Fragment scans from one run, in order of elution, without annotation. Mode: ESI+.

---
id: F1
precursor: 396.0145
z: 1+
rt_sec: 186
Mz: [195.007,196.015,212.104,213.019,213.112,214.120,228.005,243.043,255.030,269.047,270.054,271.039,284.033,285.043,286.049,287.057,288.064,300.027,301.036,302.044,306.076,313.036,314.044,316.023,318.040,320.056,331.046,334.033]
abundance: [135,169,54,65,191,177,47,64,44,356,369,58,79,47,266,164,45,55,61,999,89,389,687,755,71,42,126,99]

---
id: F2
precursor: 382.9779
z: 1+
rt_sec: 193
Mz: [97.077,105.044,106.052,112.997,138.024,147.078,164.126,278.689,281.728,341.951,359.963,377.971,382.977]
abundance: [16,23,999,18,48,115,20,23,23,24,189,33,25]

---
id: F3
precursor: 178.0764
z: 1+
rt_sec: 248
Mz: [79.080,88.021,89.891,90.026,91.054,119.048,129.953,147.963,178.076]
abundance: [33,94,40,45,336,999,41,60,892]

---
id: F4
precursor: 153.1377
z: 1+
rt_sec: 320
Mz: [79.996,88.004,89.001,98.007,100.014,101.011,110.016,112.017,117.959,118.967,135.969,140.975,153.138]
abundance: [11,10,141,70,16,39,7,90,40,7,25,14,999]

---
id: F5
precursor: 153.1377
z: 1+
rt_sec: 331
Mz: [79.996,88.004,89.001,97.009,98.007,100.014,101.010,111.020,112.017,117.959,118.967,135.969,140.975,153.138]
abundance: [9,9,135,5,66,16,36,5,92,38,7,21,15,999]

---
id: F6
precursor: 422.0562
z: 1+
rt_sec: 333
Mz: [212.105,268.095,269.098,286.106,350.035,378.066,395.072,422.055]
abundance: [11,752,10,234,86,999,75,280]

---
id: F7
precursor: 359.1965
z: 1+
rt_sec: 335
Mz: [268.095,286.106,314.137]
abundance: [999,468,116]

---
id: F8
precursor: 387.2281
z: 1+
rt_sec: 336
Mz: [92.030,212.105,227.267,268.073,268.095,286.106,314.137,326.372]
abundance: [14,14,14,13,999,500,193,15]

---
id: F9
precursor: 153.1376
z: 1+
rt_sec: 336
Mz: [79.996,88.004,89.001,98.007,100.014,101.011,110.016,112.017,117.959,118.966,135.969,140.974,153.138]
abundance: [8,7,124,63,13,35,5,82,31,6,21,13,999]

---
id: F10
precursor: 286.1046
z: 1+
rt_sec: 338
Mz: [110.983,128.862,186.009,268.095,286.106]
abundance: [16,18,17,999,497]

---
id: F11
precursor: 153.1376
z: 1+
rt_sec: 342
Mz: [79.996,88.004,89.001,98.007,100.014,101.011,112.017,117.959,118.967,135.969,140.975,153.138]
abundance: [8,7,100,47,14,28,75,27,5,17,12,999]

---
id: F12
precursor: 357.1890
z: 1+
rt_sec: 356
Mz: [81.070,83.085,90.976,93.953,95.085,123.041,123.117,125.132,155.143,185.153,196.124,209.077,234.183,244.910,297.166,314.370,327.176,339.347,357.188]
abundance: [28,54,31,15,18,29,21,23,20,52,17,23,18,19,124,17,659,19,999]

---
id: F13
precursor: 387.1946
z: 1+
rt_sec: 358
Mz: [83.085,178.130,185.152,207.099,208.104,215.052,268.095,286.107,297.166,312.885,314.135,327.176,357.186,357.224,387.197]
abundance: [39,40,62,34,77,25,167,86,44,18,29,468,206,29,999]

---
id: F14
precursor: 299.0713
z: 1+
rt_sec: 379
Mz: [90.976,162.938,162.997,184.888,187.224,209.040,213.013,227.051,249.967,252.071,253.175,255.133,269.062,299.072]
abundance: [22,21,62,233,22,71,19,251,17,19,82,24,79,999]

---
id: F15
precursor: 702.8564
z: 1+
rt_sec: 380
Mz: [90.976,116.106,138.963,158.963,226.950,294.937,362.924,430.914,532.762]
abundance: [408,20,11,490,999,62,214,58,12]

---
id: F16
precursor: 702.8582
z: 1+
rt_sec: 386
Mz: [90.976,116.106,158.963,226.950,226.974,294.937,362.924,368.976,430.911,465.069]
abundance: [378,22,575,999,15,63,197,10,64,11]

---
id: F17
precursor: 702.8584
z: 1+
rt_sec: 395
Mz: [90.976,116.106,158.963,226.950,294.937,362.924,430.911]
abundance: [349,14,456,999,53,216,55]

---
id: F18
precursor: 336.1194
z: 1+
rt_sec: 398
Mz: [90.976,103.038,158.963,216.055,226.950,246.065,276.076,306.088,308.087,336.119]
abundance: [185,5,123,5,81,7,11,11,24,999]

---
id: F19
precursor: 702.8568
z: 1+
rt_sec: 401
Mz: [90.976,91.866,116.081,158.963,226.950,294.937,317.233,362.924,430.910]
abundance: [357,23,11,541,999,54,10,216,53]

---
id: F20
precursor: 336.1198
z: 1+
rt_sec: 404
Mz: [90.976,91.868,103.038,158.963,226.950,245.062,246.064,276.077,306.085,308.088,336.119]
abundance: [245,5,10,163,98,6,9,10,11,27,999]

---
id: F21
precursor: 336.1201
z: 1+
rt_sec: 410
Mz: [86.016,89.059,90.976,97.064,103.038,127.038,158.963,171.084,216.055,218.781,226.950,246.066,276.076,295.115,306.087,308.087,336.119]
abundance: [5,7,312,5,11,6,190,6,7,6,116,13,8,6,10,30,999]

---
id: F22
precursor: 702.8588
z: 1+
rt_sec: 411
Mz: [90.976,91.868,158.963,226.950,226.973,294.937,362.924,403.714,430.912,580.939,609.327]
abundance: [363,12,512,999,21,65,229,11,69,13,12]

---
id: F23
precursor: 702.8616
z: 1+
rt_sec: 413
Mz: [90.976,96.891,141.946,158.963,226.950,226.974,294.937,362.924,430.912,437.112]
abundance: [380,11,13,513,999,19,79,211,86,12]

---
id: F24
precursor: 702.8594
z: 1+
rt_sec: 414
Mz: [90.976,158.963,175.825,217.769,226.950,294.937,362.924,430.913]
abundance: [317,476,10,11,999,56,211,68]

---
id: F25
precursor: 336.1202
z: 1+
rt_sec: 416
Mz: [80.070,87.044,89.059,90.976,103.038,117.057,151.096,158.963,191.958,226.950,242.118,306.086,308.088,336.119]
abundance: [6,8,8,318,7,6,9,205,6,111,8,8,24,999]

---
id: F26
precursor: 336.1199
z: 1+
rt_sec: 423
Mz: [89.059,90.976,103.038,158.963,226.950,229.946,276.076,295.116,306.086,308.087,319.298,336.119]
abundance: [6,305,8,206,124,7,11,10,10,34,8,999]

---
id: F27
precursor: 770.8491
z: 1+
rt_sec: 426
Mz: [90.976,158.963,225.166,226.917,226.950,226.973,260.260,294.938,362.925,392.756,430.912,613.342]
abundance: [324,459,19,26,999,21,19,37,216,18,132,19]

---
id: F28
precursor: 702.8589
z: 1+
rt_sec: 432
Mz: [90.976,158.963,172.142,226.950,226.973,294.938,362.924,368.996,395.836,430.910,639.852]
abundance: [375,501,10,999,20,54,203,12,14,48,14]

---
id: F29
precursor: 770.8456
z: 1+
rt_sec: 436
Mz: [90.976,123.114,158.963,226.927,226.950,294.937,308.336,362.924,430.911,449.979,649.853]
abundance: [380,16,516,29,999,63,17,250,116,18,18]

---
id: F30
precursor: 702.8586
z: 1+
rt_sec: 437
Mz: [90.976,91.865,158.963,217.975,226.950,248.215,294.936,362.924,430.911,432.941,535.831]
abundance: [396,17,512,11,999,12,62,245,54,12,11]

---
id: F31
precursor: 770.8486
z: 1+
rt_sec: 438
Mz: [81.945,90.976,91.001,91.867,158.963,214.096,226.928,226.950,242.837,294.939,359.054,362.924,362.965,430.910]
abundance: [17,306,15,23,451,16,17,999,19,43,16,239,22,109]

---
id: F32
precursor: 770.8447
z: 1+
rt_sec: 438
Mz: [90.976,158.963,222.994,226.950,280.248,294.937,362.924,430.911,477.347]
abundance: [290,461,12,999,14,49,223,102,16]

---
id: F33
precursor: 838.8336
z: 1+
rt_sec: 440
Mz: [90.976,158.963,226.927,226.950,226.973,294.937,362.924,430.911,482.847,498.899,641.399]
abundance: [247,386,31,999,29,71,237,209,19,30,20]

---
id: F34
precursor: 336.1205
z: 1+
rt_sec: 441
Mz: [89.873,90.976,152.129,158.963,213.112,226.950,226.971,276.077,308.088,336.119]
abundance: [9,607,10,388,10,227,9,15,26,999]

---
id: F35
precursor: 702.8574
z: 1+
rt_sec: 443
Mz: [90.976,91.868,158.963,226.950,294.937,362.924,430.913]
abundance: [342,15,436,999,56,232,63]

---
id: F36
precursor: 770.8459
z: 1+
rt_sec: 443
Mz: [90.976,134.888,158.963,226.927,226.950,294.937,362.924,430.913]
abundance: [344,12,518,32,999,39,256,112]

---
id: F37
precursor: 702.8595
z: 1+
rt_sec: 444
Mz: [90.976,158.963,226.950,226.973,294.937,362.924,430.912]
abundance: [345,483,999,22,65,209,60]

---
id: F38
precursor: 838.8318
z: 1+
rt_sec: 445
Mz: [90.976,158.963,216.756,226.927,226.950,226.974,294.937,311.847,362.924,430.912,592.104]
abundance: [241,405,16,33,999,21,45,16,255,229,19]

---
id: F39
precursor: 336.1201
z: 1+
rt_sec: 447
Mz: [89.059,90.976,92.912,158.963,226.950,295.117,308.088,336.119]
abundance: [11,599,11,398,231,15,31,999]

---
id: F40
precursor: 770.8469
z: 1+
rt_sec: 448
Mz: [90.976,91.869,158.963,226.950,226.974,294.938,362.924,430.911,433.033]
abundance: [282,13,427,999,24,33,223,97,10]

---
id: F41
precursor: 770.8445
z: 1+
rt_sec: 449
Mz: [90.976,158.963,226.950,294.938,362.924,430.912,450.765]
abundance: [314,479,999,36,204,117,13]

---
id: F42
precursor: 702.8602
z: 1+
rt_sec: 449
Mz: [90.976,91.864,91.869,158.963,226.950,226.973,294.937,362.924,430.911,520.110]
abundance: [379,10,16,472,999,21,55,231,67,10]

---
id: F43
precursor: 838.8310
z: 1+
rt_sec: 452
Mz: [90.976,158.963,203.140,226.927,226.950,244.942,294.939,362.924,430.912,498.898,773.011]
abundance: [271,398,16,31,999,17,41,222,246,37,17]

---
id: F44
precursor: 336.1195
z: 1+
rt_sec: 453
Mz: [90.976,142.973,158.963,226.950,229.771,290.803,308.087,336.119]
abundance: [703,12,446,278,14,12,27,999]

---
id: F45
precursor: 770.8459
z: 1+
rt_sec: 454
Mz: [90.976,139.864,158.963,226.950,294.938,317.804,339.987,362.924,430.910]
abundance: [322,13,499,999,49,13,13,216,125]

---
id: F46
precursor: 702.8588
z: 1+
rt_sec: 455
Mz: [90.976,158.963,226.950,226.974,294.937,362.924,430.911]
abundance: [357,504,999,19,49,205,64]

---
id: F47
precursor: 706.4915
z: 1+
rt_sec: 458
Mz: [264.947,282.920,327.076,383.140,439.201,476.441,495.263,495.338,551.324,554.333,607.387,663.450]
abundance: [19,26,77,248,536,22,999,33,434,24,404,298]

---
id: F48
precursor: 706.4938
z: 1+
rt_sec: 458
Mz: [90.976,111.885,276.041,327.077,383.138,439.201,495.188,495.263,551.325,595.717,607.387,663.451]
abundance: [35,21,22,124,295,583,38,999,489,31,498,364]

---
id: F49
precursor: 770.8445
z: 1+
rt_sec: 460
Mz: [90.976,91.867,157.942,158.963,176.091,226.950,294.937,362.924,430.911,728.854]
abundance: [322,13,12,444,11,999,40,244,116,14]

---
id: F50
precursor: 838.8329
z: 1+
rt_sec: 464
Mz: [77.989,90.976,91.866,158.963,226.927,226.950,226.973,294.937,327.762,343.035,353.986,362.924,430.911,498.895,531.740,648.518]
abundance: [14,285,19,434,22,999,28,56,16,19,15,328,224,35,18,16]

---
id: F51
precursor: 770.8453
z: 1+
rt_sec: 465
Mz: [90.976,101.136,120.153,157.206,158.963,199.782,226.927,226.950,294.937,362.924,366.750,430.911]
abundance: [365,10,11,11,469,11,30,999,48,219,14,119]

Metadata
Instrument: Q Exactive
Preparation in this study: Seawater DOM extracted by PPL solid-phase extraction; aerosol samples collected on filters; LC-MS/MS on Q Exactive; 10 uL injection for DOM.
Study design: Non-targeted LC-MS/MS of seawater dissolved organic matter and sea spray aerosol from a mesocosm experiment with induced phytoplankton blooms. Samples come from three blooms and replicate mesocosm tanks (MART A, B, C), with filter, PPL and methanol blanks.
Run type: pooled QC
Project: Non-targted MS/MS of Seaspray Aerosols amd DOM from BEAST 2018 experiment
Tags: DOM, Seaspray, Aerosol
